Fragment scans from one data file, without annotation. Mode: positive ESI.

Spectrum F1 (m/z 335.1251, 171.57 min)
335.126 10000,
165.049 6333,
91.052 5308,
46.066 4736,
192.998 4626,
128.957 4058,
271.092 3120,
198.930 2805,
108.017 2625,
274.305 2340,
215.067 1722,
73.038 1632,
90.975 1212,
273.797 870,
83.084 603,
315.027 582

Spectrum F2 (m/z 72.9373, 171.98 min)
55.934 10000,
72.937 5547,
45.034 4834,
44.050 1681,
43.018 1197

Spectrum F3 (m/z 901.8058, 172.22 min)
602.521 10000,
901.804 6084,
604.539 4373,
601.516 3811,
603.531 2776,
46.065 790,
884.769 640,
264.240 595

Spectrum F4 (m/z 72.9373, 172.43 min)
72.937 10000,
55.934 7983,
43.018 3887,
42.034 2610,
45.052 2578,
41.038 2361,
55.054 1766,
45.034 1628,
44.049 1600,
43.055 1177

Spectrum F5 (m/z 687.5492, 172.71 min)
543.721 10000,
64.977 5875,
376.179 5835,
226.942 3254,
467.367 2979,
414.878 2332,
398.126 2118,
431.081 1987,
269.207 1932,
398.889 900

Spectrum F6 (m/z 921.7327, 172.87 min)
921.729 10000,
906.698 189,
90.977 147,
454.927 141,
560.430 114,
677.974 92,
786.822 90,
362.928 83,
226.950 82

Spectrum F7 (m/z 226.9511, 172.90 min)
90.977 10000,
167.019 1403,
168.987 1066,
64.977 969,
162.923 790,
73.040 592,
72.053 560,
139.970 452

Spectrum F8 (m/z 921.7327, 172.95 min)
921.731 10000,
790.831 111,
677.980 94,
430.922 90

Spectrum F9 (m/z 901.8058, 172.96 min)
602.522 10000,
901.805 7954,
601.518 5635,
604.536 4004,
603.530 3521,
884.777 1429,
605.538 569

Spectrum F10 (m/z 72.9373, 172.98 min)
55.935 10000,
72.937 9912,
44.050 5264,
45.034 3394,
44.012 1865,
43.019 1272,
43.037 1116,
56.049 1030

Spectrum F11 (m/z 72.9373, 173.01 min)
72.937 10000,
45.034 7739,
44.050 6841,
55.935 3533,
58.041 2284,
43.019 1716,
44.014 1368,
57.058 588,
43.051 516,
69.937 385,
41.038 327

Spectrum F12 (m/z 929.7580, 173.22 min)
46.065 10000,
929.756 8633

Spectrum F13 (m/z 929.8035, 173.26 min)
46.065 10000,
47.069 562

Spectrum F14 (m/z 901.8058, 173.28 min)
602.521 10000,
901.803 7974,
601.516 5225,
604.536 4460,
603.531 3010,
884.775 924,
263.236 456

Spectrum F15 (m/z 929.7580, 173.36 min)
929.755 10000,
46.065 8647,
47.071 394

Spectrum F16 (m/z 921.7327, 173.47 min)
921.730 10000,
226.943 86,
894.198 86,
83.086 78

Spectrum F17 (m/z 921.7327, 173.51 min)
921.728 10000,
904.536 87,
651.588 72,
250.911 68,
249.862 63

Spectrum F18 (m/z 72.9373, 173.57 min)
72.937 10000,
55.935 8608,
45.034 4734,
43.019 3467,
42.034 3184,
41.040 2510,
55.054 1389,
44.050 1155,
56.050 1150,
44.202 359

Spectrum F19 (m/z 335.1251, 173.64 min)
335.124 10000,
197.130 2242,
289.002 1687,
258.985 1483,
101.116 1379,
214.897 550,
283.982 485,
227.983 408,
284.217 331,
197.180 242,
303.130 158,
149.054 106

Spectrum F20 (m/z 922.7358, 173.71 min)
922.733 10000,
438.992 172,
75.003 97,
40.961 87,
837.775 82,
537.390 74,
383.940 72,
716.800 68,
718.845 68,
615.324 64,
642.505 53

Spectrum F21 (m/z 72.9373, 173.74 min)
72.937 10000,
44.049 6348,
55.934 6045,
45.034 4751,
55.054 2246,
42.034 1320,
43.017 848,
44.996 815,
41.039 550,
44.262 515,
70.064 501,
57.116 454,
43.053 414,
46.066 402,
45.510 352,
45.216 273

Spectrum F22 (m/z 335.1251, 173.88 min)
335.123 10000,
91.053 2469,
303.131 1821,
271.003 1126,
145.099 1044,
64.978 1035,
258.991 644,
228.797 642,
303.233 611

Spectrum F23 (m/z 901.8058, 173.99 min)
602.522 10000,
901.803 7456,
601.518 4253,
604.536 3821,
603.534 2578,
884.778 928,
605.546 439,
263.239 433

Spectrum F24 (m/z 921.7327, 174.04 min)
921.730 10000,
677.976 131,
903.238 119,
90.977 111,
514.896 95

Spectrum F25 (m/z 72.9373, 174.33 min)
72.937 10000,
55.935 6133,
45.033 4644,
56.051 2920,
42.034 2303,
70.065 2010,
44.048 1138,
41.040 1063,
44.996 529,
45.466 482,
70.081 336

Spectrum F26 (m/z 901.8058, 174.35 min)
602.521 10000,
901.802 8213,
604.535 5449,
601.518 5215,
603.532 3657,
884.781 2349,
627.534 466

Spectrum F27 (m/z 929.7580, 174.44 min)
929.756 10000,
46.066 1154,
645.481 94,
606.532 73,
47.068 70,
625.509 59,
157.102 56,
91.051 52,
158.965 50

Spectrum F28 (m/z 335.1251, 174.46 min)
335.125 10000,
283.763 2834,
299.248 1960,
120.987 1157,
279.060 1100,
231.166 983,
279.111 958,
90.974 876,
303.223 823,
198.968 659,
303.131 210

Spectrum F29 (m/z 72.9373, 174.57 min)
72.937 10000,
55.935 7676,
45.034 2302,
44.050 1982,
44.013 782,
45.016 372,
57.057 334

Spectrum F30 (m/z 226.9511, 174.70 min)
90.976 10000,
167.018 1907,
43.055 1175,
137.107 789,
67.935 700,
197.026 572,
91.979 418

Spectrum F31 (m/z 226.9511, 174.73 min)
90.976 10000,
55.054 1243,
71.049 1219,
167.020 1191,
107.083 820,
195.111 647

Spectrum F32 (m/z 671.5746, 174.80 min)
671.573 10000,
303.227 1298,
46.065 153,
369.176 108,
638.378 96,
219.208 96,
641.851 78,
441.288 77,
368.140 70,
303.322 62,
133.085 56

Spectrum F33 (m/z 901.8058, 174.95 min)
901.801 10000,
602.520 8330,
604.535 6382,
603.529 4475,
601.519 3538,
884.784 2153,
600.502 1434,
46.065 980,
628.539 691,
627.538 679,
576.503 657,
291.263 616,
578.521 607,
264.239 573,
263.235 552,
605.541 550,
575.493 489,
237.255 450,
340.285 424,
866.760 422,
630.564 417,
627.508 408

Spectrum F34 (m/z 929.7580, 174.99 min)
929.753 10000,
46.066 1211,
793.653 154,
809.576 136,
594.507 117,
606.544 117,
127.047 109,
100.111 105,
625.509 89,
599.493 82,
330.910 80,
534.861 65,
79.055 62,
632.180 56,
712.481 52

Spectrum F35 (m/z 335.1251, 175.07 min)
335.126 10000,
271.102 2078,
303.111 1445,
131.045 1061,
101.059 1047,
91.053 921,
274.159 573,
162.905 536,
63.025 352,
257.911 157

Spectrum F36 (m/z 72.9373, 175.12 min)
55.934 10000,
44.049 6421,
72.937 5288,
45.033 5093,
42.034 1437,
44.997 1376,
57.058 1219,
43.054 1144,
55.054 1129

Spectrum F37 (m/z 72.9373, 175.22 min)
72.937 10000,
55.934 4646,
44.051 4211,
57.057 2864,
45.034 2532,
44.997 2087,
43.054 1136,
43.042 514,
45.167 350,
42.175 333

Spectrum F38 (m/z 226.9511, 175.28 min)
90.977 10000,
197.092 1338,
137.011 1316,
167.017 1261,
125.095 1198,
55.029 576

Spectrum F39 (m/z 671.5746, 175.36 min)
671.573 10000,
303.228 1146,
304.226 129,
133.100 117,
109.100 100,
369.348 94,
399.884 82,
467.812 69,
177.162 53,
667.349 51,
588.441 51

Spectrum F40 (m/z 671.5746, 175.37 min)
671.573 10000,
303.228 1035,
589.650 172,
303.175 151,
660.701 139,
369.356 128,
595.462 74,
75.056 73

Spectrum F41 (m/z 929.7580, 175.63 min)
929.754 10000,
46.065 1628,
47.068 194,
605.552 184,
81.068 151,
654.773 134,
560.879 133,
577.429 120,
191.173 119,
623.476 116,
647.400 115,
575.489 107,
355.128 84,
860.719 68

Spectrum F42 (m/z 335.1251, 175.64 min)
335.126 10000,
113.092 2030,
87.983 1827,
277.207 1620,
303.060 1172,
303.086 782,
277.833 634,
238.825 493,
228.815 262,
88.012 91

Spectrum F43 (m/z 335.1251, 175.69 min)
335.123 10000,
177.043 1802,
275.160 1797,
164.007 1732,
173.090 1702,
228.853 1588,
275.031 1279,
177.122 1226,
163.112 1147,
307.865 1039,
279.057 993,
289.217 856,
256.862 528,
90.976 460,
317.205 409,
89.921 313,
228.902 139

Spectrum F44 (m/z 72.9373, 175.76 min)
72.937 10000,
55.935 7803,
45.034 3696,
44.049 1813,
56.050 1692,
41.038 1602,
42.042 1181,
43.018 773,
57.058 368

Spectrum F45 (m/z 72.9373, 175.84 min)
72.938 10000,
45.034 5249,
55.934 3896,
41.013 1383,
44.049 854,
42.035 561,
56.049 216

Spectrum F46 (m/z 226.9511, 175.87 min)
90.976 10000,
167.017 1410,
134.993 682,
71.051 654,
142.086 436

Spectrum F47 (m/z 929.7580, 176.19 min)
929.755 10000,
46.065 3347,
226.945 249

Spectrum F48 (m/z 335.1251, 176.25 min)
335.125 10000,
64.976 2128,
333.153 1313,
228.984 1052,
223.896 970,
252.871 818,
257.858 561,
289.198 494

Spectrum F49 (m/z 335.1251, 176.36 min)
335.126 10000,
97.002 1964,
111.079 1689,
149.022 1461,
123.045 1209,
64.975 1208,
247.132 1176,
107.086 988,
287.006 914,
189.163 718,
250.175 619,
289.004 617,
305.905 563,
220.128 499,
174.980 287,
317.152 238,
303.108 180,
149.057 134

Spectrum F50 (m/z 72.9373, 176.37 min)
44.050 10000,
72.937 6528,
55.935 6401,
45.034 5283,
41.039 3250,
43.018 1209,
56.049 1184,
57.057 1091,
58.041 972,
42.033 714

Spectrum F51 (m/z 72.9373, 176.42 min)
72.937 10000,
45.034 6079,
44.050 5190,
55.934 3525,
45.053 1721,
42.034 1246,
70.066 1080,
55.054 977,
43.018 716,
44.996 493,
44.013 440

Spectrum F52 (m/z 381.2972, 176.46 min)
381.295 10000,
95.048 4746,
180.072 3154,
46.065 3115,
269.258 2373,
348.973 1755,
171.998 1653,
331.804 1095,
198.154 581,
269.293 393

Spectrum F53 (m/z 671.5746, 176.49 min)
671.572 10000,
303.227 1740,
602.292 235,
369.344 179,
79.055 165,
260.246 154,
567.084 132,
332.845 127,
490.990 112

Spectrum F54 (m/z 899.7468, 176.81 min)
899.746 10000,
603.533 3311,
601.518 2646,
599.501 1613,
577.519 1103,
883.781 886,
90.975 717,
363.922 624,
359.321 501,
472.896 458,
525.452 442,
627.527 405,
889.101 395,
339.294 364,
429.333 329,
641.763 310,
289.252 308,
648.575 278,
289.211 268,
865.756 247,
788.777 221,
670.945 217

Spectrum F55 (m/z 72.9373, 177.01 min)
44.051 10000,
72.938 9570,
55.935 6426,
45.034 3860,
43.018 1829,
44.014 1588,
70.065 530,
43.054 448

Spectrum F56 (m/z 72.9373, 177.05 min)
45.034 10000,
72.937 7998,
55.934 7402,
44.050 3752,
45.046 2695,
42.034 2271,
58.065 2269,
43.017 2062,
44.100 871,
56.049 614,
41.038 436

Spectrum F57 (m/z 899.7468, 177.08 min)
899.748 10000,
601.520 1729,
603.535 1444,
883.771 1157,
599.503 428,
774.935 412,
832.577 346,
147.115 308,
870.600 301,
492.945 268,
219.038 264,
605.429 244,
590.492 230,
830.725 219,
893.784 217,
627.538 199,
853.688 182,
684.610 166,
99.117 161,
355.339 157,
492.855 152,
599.937 146

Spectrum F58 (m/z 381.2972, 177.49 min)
381.297 10000,
64.979 7642,
85.100 3879,
293.112 3630,
186.964 3179,
313.819 1504,
304.834 994,
256.985 859,
135.001 647,
259.236 602,
65.016 402,
90.976 395

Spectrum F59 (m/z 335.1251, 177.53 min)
335.123 10000,
258.991 1727,
90.975 1285,
189.037 936,
219.138 652,
289.031 464,
303.142 462,
198.972 362,
271.059 334,
267.021 279,
46.064 253

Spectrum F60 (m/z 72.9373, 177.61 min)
72.937 10000,
55.935 3252,
45.034 1906,
44.050 1740,
70.063 472,
43.017 381

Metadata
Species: Homo sapiens
MS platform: 6545 Q-TOF LC/MS
Data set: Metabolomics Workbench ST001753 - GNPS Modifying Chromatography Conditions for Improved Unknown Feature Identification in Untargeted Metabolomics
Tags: GNPS
